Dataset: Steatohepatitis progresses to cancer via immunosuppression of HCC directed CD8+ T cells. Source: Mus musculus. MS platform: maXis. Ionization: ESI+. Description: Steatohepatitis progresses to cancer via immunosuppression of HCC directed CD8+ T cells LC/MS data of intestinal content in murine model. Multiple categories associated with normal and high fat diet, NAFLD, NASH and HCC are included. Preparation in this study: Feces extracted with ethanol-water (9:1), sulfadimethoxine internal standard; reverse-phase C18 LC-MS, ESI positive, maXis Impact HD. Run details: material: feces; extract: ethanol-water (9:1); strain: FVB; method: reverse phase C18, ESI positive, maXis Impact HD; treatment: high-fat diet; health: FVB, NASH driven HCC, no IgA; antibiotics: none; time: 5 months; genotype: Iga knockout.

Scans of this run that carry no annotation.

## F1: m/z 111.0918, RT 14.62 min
88.009;14% / 89.008;5% / 97.013;9% / 98.005;6% / 106.015;7% / 111.093;100%

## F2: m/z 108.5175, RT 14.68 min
88.006;25% / 96.012;31% / 97.012;33% / 98.015;100% / 98.950;11% / 101.009;21%

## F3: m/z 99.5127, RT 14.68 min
74.937;6% / 79.000;4% / 79.999;4% / 88.005;48% / 89.000;6% / 89.964;5% / 92.949;6% / 95.946;4% / 97.011;100% / 98.008;41%

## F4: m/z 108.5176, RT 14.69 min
77.998;9% / 86.007;25% / 87.005;95% / 88.004;14% / 95.013;23% / 95.035;11% / 96.008;21% / 96.992;11% / 97.011;45% / 98.014;100% / 100.013;9% / 105.000;8% / 106.017;8%

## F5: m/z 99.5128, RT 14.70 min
79.001;5% / 87.005;11% / 88.006;64% / 89.002;17% / 90.002;5% / 92.946;4% / 96.009;4% / 97.010;100% / 98.008;20%

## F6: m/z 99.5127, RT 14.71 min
74.941;4% / 78.998;7% / 87.005;43% / 88.006;50% / 89.005;4% / 95.991;5% / 96.011;15% / 97.010;100% / 98.011;30%

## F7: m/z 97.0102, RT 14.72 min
78.001;62% / 86.011;27% / 86.991;18% / 87.005;100% / 90.946;36%

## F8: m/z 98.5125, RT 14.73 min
77.999;9% / 86.008;8% / 87.005;96% / 88.006;18% / 96.010;100% / 97.010;15%

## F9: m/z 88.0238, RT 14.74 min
77.003;14% / 77.999;50% / 86.008;100% / 88.024;5%

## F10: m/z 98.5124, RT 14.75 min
77.999;7% / 86.008;11% / 87.005;100% / 88.005;4% / 90.948;10% / 96.009;84% / 97.010;12%

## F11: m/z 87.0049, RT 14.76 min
77.002;100% / 77.999;83% / 84.015;36% / 87.006;94%

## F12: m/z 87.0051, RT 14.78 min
77.003;34% / 87.004;100%

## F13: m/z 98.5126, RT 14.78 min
78.000;10% / 86.006;5% / 87.005;100% / 88.008;3% / 90.948;8% / 95.013;8% / 96.010;67% / 97.010;9%

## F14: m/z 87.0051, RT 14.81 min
77.004;91% / 77.999;16% / 84.019;67% / 87.005;100%

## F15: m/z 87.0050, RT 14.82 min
77.003;74% / 84.017;50% / 87.004;100%

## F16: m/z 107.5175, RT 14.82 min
77.002;16% / 78.000;7% / 84.017;26% / 85.899;6% / 86.008;86% / 87.005;41% / 91.005;5% / 93.019;18% / 95.012;100% / 96.009;19% / 97.954;11% / 98.015;21% / 100.109;3% / 101.000;5% / 104.017;14%

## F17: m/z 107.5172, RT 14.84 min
77.001;10% / 84.018;5% / 86.007;100% / 86.027;8% / 93.022;14% / 95.013;22% / 95.941;4% / 96.010;14% / 96.050;5% / 97.952;5% / 99.011;5%

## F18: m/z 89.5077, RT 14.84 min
78.000;8% / 86.008;9% / 87.005;100%

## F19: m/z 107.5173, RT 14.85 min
84.017;16% / 86.008;48% / 86.037;6% / 87.004;27% / 90.904;5% / 90.949;5% / 92.051;5% / 93.020;32% / 93.069;5% / 94.021;6% / 95.012;100% / 96.006;7% / 96.023;8% / 98.014;22% / 104.006;5% / 104.019;6% / 105.029;7%

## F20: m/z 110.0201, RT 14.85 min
78.000;10% / 86.007;4% / 87.005;100% / 95.013;5% / 96.010;75% / 98.015;14% / 99.014;37% / 99.949;3% / 105.014;8% / 108.019;5% / 110.020;3%

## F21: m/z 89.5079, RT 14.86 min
78.000;7% / 86.007;9% / 87.005;100%

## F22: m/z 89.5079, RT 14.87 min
78.001;7% / 86.008;12% / 87.005;100%

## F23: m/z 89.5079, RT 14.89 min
78.000;8% / 86.007;7% / 87.005;100%

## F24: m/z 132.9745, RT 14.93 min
74.941;15% / 82.068;6% / 86.096;100% / 87.097;6% / 90.902;3% / 90.948;9% / 97.990;6% / 100.011;8% / 100.940;4% / 112.021;12% / 113.965;47% / 115.963;10% / 121.021;12% / 121.970;6% / 123.023;6% / 123.967;4% / 132.976;7%

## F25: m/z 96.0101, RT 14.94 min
78.000;13% / 86.008;8% / 87.005;100% / 90.949;7% / 96.010;43%

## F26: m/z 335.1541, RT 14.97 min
90.953;61% / 150.967;59% / 179.885;69% / 180.878;67% / 189.012;55% / 192.945;65% / 200.854;88% / 215.886;69% / 224.896;71% / 226.062;55% / 229.983;57% / 241.895;67% / 280.089;61% / 281.814;55% / 290.864;57% / 304.917;55% / 310.912;100% / 330.387;67%

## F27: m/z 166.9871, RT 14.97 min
84.962;100% / 102.971;19% / 113.964;12% / 119.946;4% / 120.079;6% / 125.986;10% / 126.969;11% / 128.976;5% / 134.977;11% / 140.952;10% / 142.970;9% / 143.995;12% / 144.974;7% / 144.989;10% / 145.966;5% / 146.028;7% / 160.991;6% / 162.005;6%

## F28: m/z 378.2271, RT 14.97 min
105.069;28% / 113.983;11% / 138.980;12% / 156.989;13% / 164.995;12% / 172.002;12% / 184.979;11% / 190.045;12% / 192.921;12% / 316.162;12% / 334.162;16% / 335.164;77% / 336.169;13% / 337.178;28% / 353.175;17% / 353.201;16% / 355.192;100% / 356.192;30%

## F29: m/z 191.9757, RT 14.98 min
83.921;16% / 84.946;11% / 100.967;18% / 112.986;12% / 114.968;12% / 116.965;21% / 121.967;26% / 131.002;18% / 131.959;17% / 135.045;15% / 143.972;13% / 148.991;25% / 151.948;13% / 163.987;19% / 164.984;100% / 166.986;19% / 174.995;13% / 176.085;12%

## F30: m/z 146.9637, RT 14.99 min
81.963;14% / 82.978;14% / 90.950;20% / 97.970;17% / 98.977;20% / 104.010;11% / 112.940;12% / 121.967;100% / 122.019;32% / 123.026;14% / 123.966;43% / 124.971;12% / 126.954;13% / 126.970;28% / 135.007;15% / 136.958;12% / 140.036;15% / 140.949;12%
